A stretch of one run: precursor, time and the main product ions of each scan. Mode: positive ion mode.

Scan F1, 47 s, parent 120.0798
120.124,10 120.082,100 120.013,34

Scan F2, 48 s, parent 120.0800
120.079,100 115.006,8 103.056,14 102.972,15 84.962,8

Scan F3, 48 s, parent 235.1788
235.177,100 231.000,12 229.991,12 212.995,3

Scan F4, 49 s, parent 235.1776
235.181,100 212.965,8 211.938,12 204.020,9 125.030,9 86.097,15

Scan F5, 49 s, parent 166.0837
166.086,91 150.062,4 149.053,5 138.091,5 126.983,3 120.980,5 120.143,1 120.080,100

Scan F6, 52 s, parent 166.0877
166.085,100 149.061,2 143.998,2 131.082,1 131.053,1 124.093,1 122.089,2 121.082,6 120.080,72 109.070,2 107.090,2 103.053,3 93.070,2

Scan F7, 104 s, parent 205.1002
189.072,10 188.070,100 187.100,4 186.028,3 182.977,3 181.014,7 176.010,5 146.061,15 132.078,5

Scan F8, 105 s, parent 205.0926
189.076,4 188.131,1 188.068,100 187.089,3 181.046,3 176.999,5 176.947,1 171.065,3 159.086,5 147.066,3 146.059,17 132.079,2 118.062,3 101.060,2

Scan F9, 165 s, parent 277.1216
275.124,24 260.152,13 259.110,40 254.941,24 253.064,23 248.965,20 236.950,19 231.108,95 223.125,29 195.942,5 189.042,17 183.080,25 167.089,43 166.088,100 132.108,44

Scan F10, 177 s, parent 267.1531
267.155,100 249.155,12 197.044,8 180.068,8 90.999,10

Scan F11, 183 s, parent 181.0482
181.047,100 171.065,13 159.970,9 158.986,7 157.971,8 153.053,18 112.098,11 110.038,10

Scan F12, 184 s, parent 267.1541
267.156,100 265.121,3 251.981,4 249.139,7 249.109,25 221.112,6 213.125,5 209.081,3 192.114,3 178.056,3 174.056,4 173.062,2 161.094,7 153.062,5 152.048,6 151.042,3 129.086,2 99.041,5

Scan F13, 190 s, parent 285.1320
283.096,31 252.976,64 248.239,66 234.931,42 225.085,19 204.912,100 197.073,73 143.979,27 125.094,56 80.945,71

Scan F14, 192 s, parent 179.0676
179.066,100 149.061,21 148.057,14 147.042,22 119.052,32

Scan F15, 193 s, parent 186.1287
186.127,72 181.123,76 164.122,16 163.110,100 162.104,24 145.099,22 141.960,20 99.061,17

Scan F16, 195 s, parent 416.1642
416.165,100 367.237,7 350.195,7 312.223,7 285.068,19 269.080,7 265.102,27 263.077,9 247.120,30 245.113,8 243.058,12 239.058,19 235.093,7 231.099,7 227.069,9 221.111,13 212.049,8 211.140,8 207.094,56 205.085,12 198.054,7 198.017,8 190.061,9 173.057,21 167.068,7 153.026,9 141.093,9 100.080,9

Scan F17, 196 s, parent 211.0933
211.092,100 193.157,6 191.143,5 188.960,8 178.057,6 168.078,8 162.001,7 151.119,8 151.040,9 150.088,7 123.082,9

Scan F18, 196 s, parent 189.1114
189.114,100 171.103,13 131.084,20 125.091,13

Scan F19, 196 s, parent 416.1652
416.163,100 381.174,8 373.338,13 368.192,14 314.124,8 313.131,9 296.090,10 263.118,10 263.082,10 255.070,22 253.078,11 251.090,10 247.125,42 245.066,12 243.058,10 230.048,8 228.038,12 221.109,14 220.096,9 219.092,25 209.080,10 208.089,9 207.089,50 205.087,17 196.074,8 173.061,10 165.092,11 156.111,11

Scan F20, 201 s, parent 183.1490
183.147,90 160.972,12 157.137,15 156.136,100 141.959,12 123.111,22 123.080,10 97.968,18

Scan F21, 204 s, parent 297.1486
281.242,26 281.146,14 280.136,13 279.135,100 277.146,17 263.125,19 262.134,15 261.131,24 257.254,15 239.238,31 237.092,39 237.045,22 235.146,21 235.111,21 232.080,19 223.075,17 220.223,9 219.106,28 212.074,20 211.109,26 206.070,19 199.075,14 194.091,24 191.111,19 183.094,20 163.072,16 133.063,35 98.107,9

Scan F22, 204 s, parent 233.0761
229.993,55 192.948,55 86.098,100

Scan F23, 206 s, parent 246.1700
246.167,100 215.146,20 214.144,46 186.150,30 169.089,17 130.088,20

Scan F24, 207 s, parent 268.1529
268.152,100 250.109,12 233.157,9 216.952,7 209.143,7 207.064,9 186.974,2 176.977,7 161.091,7

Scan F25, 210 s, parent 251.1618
240.161,49 228.023,100 185.904,61 174.846,28 133.084,75 90.974,96

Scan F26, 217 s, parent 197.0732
197.075,100 159.965,14

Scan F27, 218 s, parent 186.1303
186.129,100 181.945,9 181.124,73 164.117,14 163.116,87 151.188,4 151.111,14 145.100,7 144.086,15 127.095,17 117.079,16 93.073,14 93.035,20 77.006,12

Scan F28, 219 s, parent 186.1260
186.129,63 181.945,5 181.123,18 167.067,5 164.109,10 163.961,4 163.114,100 155.967,6 145.107,11 141.000,9 139.109,7 127.096,5 117.076,8 102.969,6 93.039,8 89.043,6

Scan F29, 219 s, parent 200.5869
199.044,58 196.091,53 191.133,53 178.064,100 169.121,43 114.072,20 113.101,54

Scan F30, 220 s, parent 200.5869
199.039,28 198.084,15 198.040,48 197.079,14 196.077,100 183.153,15 183.104,25 178.060,31 176.984,18 170.070,35 146.088,22 139.108,27 114.113,16 114.098,13 113.106,60

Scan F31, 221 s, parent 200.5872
199.041,9 198.032,53 196.073,100 193.054,19 184.017,12 176.972,16 175.034,18 156.167,26 155.074,23 151.049,28 113.113,31

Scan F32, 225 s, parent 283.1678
281.154,39 277.089,15 264.202,27 247.130,22 237.160,46 223.922,15 214.081,64 189.128,100 175.094,52 107.051,67

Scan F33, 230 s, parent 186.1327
186.130,83 182.119,6 181.125,56 174.859,1 165.115,4 164.111,10 163.115,100 153.009,2 147.129,1 145.099,6 144.917,6 128.099,10 125.065,4 123.115,7 123.073,6 119.946,5 103.056,6 99.062,5

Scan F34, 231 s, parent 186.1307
186.131,100 181.123,27 164.117,29 163.118,91 162.099,12 146.109,18 145.097,22 127.093,14 111.081,13 75.029,8

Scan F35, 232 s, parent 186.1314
186.130,73 182.128,4 181.124,42 177.020,5 164.118,19 163.116,100 161.969,2 161.100,4 145.928,5 145.109,12 143.994,4 140.112,5 97.101,5 79.022,5 77.001,2

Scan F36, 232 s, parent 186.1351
181.123,52 177.017,5 165.109,8 164.113,15 163.114,100 145.105,10

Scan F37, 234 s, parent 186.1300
186.131,87 181.122,40 181.035,3 163.115,100 163.014,5 162.004,3 146.955,3 145.933,5 145.103,14 135.078,4 133.037,2 127.097,16 117.977,4 117.077,5 114.971,11 97.103,6 95.014,4

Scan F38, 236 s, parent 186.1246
182.126,5 181.124,22 164.115,10 163.114,100 163.089,4 159.000,3 145.105,15 127.092,3 125.072,4 124.119,3 121.073,7 116.002,4 101.049,2 99.083,1 99.059,3 95.014,3 93.034,4

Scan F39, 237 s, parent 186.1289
186.129,70 182.133,4 181.125,32 165.111,3 164.116,8 163.115,100 149.097,4 146.104,1 145.105,15 138.987,2 135.085,6 127.092,4 109.071,2 102.965,4 93.040,3

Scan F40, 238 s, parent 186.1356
183.064,6 181.950,3 181.123,18 164.115,6 163.114,100 157.084,3 147.103,6 145.103,6 129.088,2 128.095,7 127.094,14 121.065,3 111.048,4 107.054,4 103.062,4 95.021,5 90.950,2

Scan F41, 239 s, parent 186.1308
186.131,83 182.126,10 181.945,3 181.125,32 169.083,3 165.114,6 164.114,7 163.965,4 163.114,100 151.140,6 145.105,6 127.091,2 117.068,4 107.053,4 93.037,6

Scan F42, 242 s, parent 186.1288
186.131,81 182.133,4 181.957,8 181.125,59 181.009,5 179.978,6 164.112,10 163.795,1 163.114,100 159.004,7 151.148,5 146.103,6 145.111,7 145.105,6 145.083,5 131.974,3 127.088,7 99.060,4 83.089,5 79.025,6

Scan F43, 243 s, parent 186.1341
181.950,3 181.124,42 172.037,7 167.144,11 164.120,21 163.952,3 163.113,100 162.942,11 145.105,13 143.089,7 139.118,7 128.096,2 127.093,17 110.057,6 107.055,13 83.083,7

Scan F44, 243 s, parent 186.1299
186.130,93 182.128,6 181.172,1 181.126,70 164.118,32 163.115,100 154.982,2 147.093,5 145.103,14 143.088,5 127.097,10 107.054,4 99.062,5 89.037,4 75.029,9

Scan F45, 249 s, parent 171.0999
171.098,100 135.081,16 130.058,14 125.088,17 111.045,20 107.086,16 101.022,19 100.046,10 79.057,17

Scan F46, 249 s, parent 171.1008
171.103,100 131.977,9 130.064,21 125.114,16 111.039,17 99.045,15

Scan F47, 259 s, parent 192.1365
192.136,100 175.146,5 135.124,8 123.115,3 119.048,10 118.037,4

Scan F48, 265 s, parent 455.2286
455.224,100 453.224,8 419.255,5 417.242,5 410.068,6 400.204,4 392.200,7 385.201,3 366.128,7 329.017,8 292.099,8 281.131,9 279.207,7 267.117,7 251.117,8 245.133,5 239.093,8 237.165,7 219.021,8 193.081,8 153.062,7 97.101,9 93.071,10 83.884,3

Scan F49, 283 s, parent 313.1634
313.159,100 311.156,11 295.234,21 216.032,28 167.087,11 133.065,24 125.097,20 86.096,21

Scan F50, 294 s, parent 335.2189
335.216,100 317.757,4 317.289,5 317.205,46 316.297,15 314.168,10 294.973,9 277.181,13 225.089,20

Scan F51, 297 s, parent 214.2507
214.253,100 192.956,4 109.101,3

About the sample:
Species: Homo sapiens
Acquired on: maXis
Preparation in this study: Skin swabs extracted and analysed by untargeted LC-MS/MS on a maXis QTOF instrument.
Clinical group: psoriasis
Material: skin swab
Dataset: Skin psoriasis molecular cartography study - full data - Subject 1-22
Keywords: Skin, Psoriasis
MassIVE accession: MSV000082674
